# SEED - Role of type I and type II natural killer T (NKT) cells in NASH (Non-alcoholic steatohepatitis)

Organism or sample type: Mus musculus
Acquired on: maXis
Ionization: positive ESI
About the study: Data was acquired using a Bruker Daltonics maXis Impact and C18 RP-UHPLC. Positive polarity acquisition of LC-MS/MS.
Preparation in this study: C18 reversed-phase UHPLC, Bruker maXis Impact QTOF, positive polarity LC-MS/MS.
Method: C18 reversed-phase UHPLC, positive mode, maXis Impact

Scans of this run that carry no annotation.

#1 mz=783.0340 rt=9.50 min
Peak m/z | Rel. Int.
--- | ---
87.0446 | 100
175.1332 | 25
203.1276 | 29
258.1623 | 18
319.2084 | 19
373.0953 | 18
762.5138 | 20
763.0125 | 24
781.1812 | 46

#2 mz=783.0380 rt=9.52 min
Peak m/z | Rel. Int.
--- | ---
87.0455 | 100
88.0495 | 22
90.9779 | 16
203.1264 | 44
229.1444 | 18
233.1743 | 17
591.3629 | 16
762.5137 | 17
779.5103 | 31
781.1964 | 30

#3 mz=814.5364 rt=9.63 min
Peak m/z | Rel. Int.
--- | ---
87.0457 | 14
99.0805 | 2
145.0853 | 3
200.1224 | 4
203.1271 | 8
216.9247 | 3
229.1381 | 3
261.1720 | 3
417.2454 | 3
791.5225 | 2
814.5359 | 100

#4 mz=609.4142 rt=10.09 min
Peak m/z | Rel. Int.
--- | ---
380.2448 | 10
564.3794 | 7
609.4114 | 100

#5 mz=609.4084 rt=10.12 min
Peak m/z | Rel. Int.
--- | ---
90.9781 | 5
158.9695 | 6
176.0684 | 6
505.3322 | 6
609.4155 | 100

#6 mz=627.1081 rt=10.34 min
Peak m/z | Rel. Int.
--- | ---
90.9775 | 29
158.9644 | 63
216.9199 | 63
218.9212 | 16
226.9510 | 100
505.3282 | 21
542.0042 | 18
624.0316 | 61
624.4406 | 18

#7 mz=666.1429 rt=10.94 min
Peak m/z | Rel. Int.
--- | ---
87.0468 | 7
90.9773 | 19
117.0921 | 11
158.9640 | 40
215.1410 | 5
226.9510 | 100
313.1991 | 7
389.2542 | 9
409.2669 | 10
429.2886 | 9
438.2875 | 5
467.3065 | 8
505.3322 | 6
551.3204 | 6
563.3676 | 7
621.4163 | 10
663.4361 | 9
664.4363 | 7

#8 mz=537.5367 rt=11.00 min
Peak m/z | Rel. Int.
--- | ---
129.9881 | 3
158.9642 | 3
281.2930 | 18
282.2784 | 100
283.2825 | 22
299.3062 | 21
300.3137 | 6
537.5403 | 3

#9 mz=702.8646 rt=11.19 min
Peak m/z | Rel. Int.
--- | ---
90.9781 | 4
158.9651 | 29
226.9511 | 100
227.9542 | 5
294.9398 | 4
298.9710 | 4
362.9266 | 13
430.9104 | 7
699.4566 | 8
699.9798 | 6

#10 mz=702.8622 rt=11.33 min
Peak m/z | Rel. Int.
--- | ---
87.0457 | 14
90.9767 | 5
158.9628 | 23
162.9950 | 3
200.1236 | 3
203.1254 | 4
226.9511 | 100
227.9544 | 6
294.9383 | 8
296.9992 | 4
298.9727 | 4
362.9227 | 8
690.4629 | 8
699.4668 | 6
699.9754 | 4

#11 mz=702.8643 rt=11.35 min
Peak m/z | Rel. Int.
--- | ---
87.0456 | 7
90.9778 | 9
158.9647 | 29
162.9982 | 4
200.1230 | 7
226.9513 | 100
227.9540 | 5
294.9430 | 8
362.9277 | 15
430.9215 | 4
690.1396 | 5
699.4647 | 9
699.9751 | 4

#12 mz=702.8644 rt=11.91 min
Peak m/z | Rel. Int.
--- | ---
90.9775 | 7
158.9650 | 20
162.9969 | 6
226.9513 | 100
227.9566 | 6
294.9388 | 5
362.9258 | 19
389.2546 | 3
430.9158 | 10
699.4672 | 8
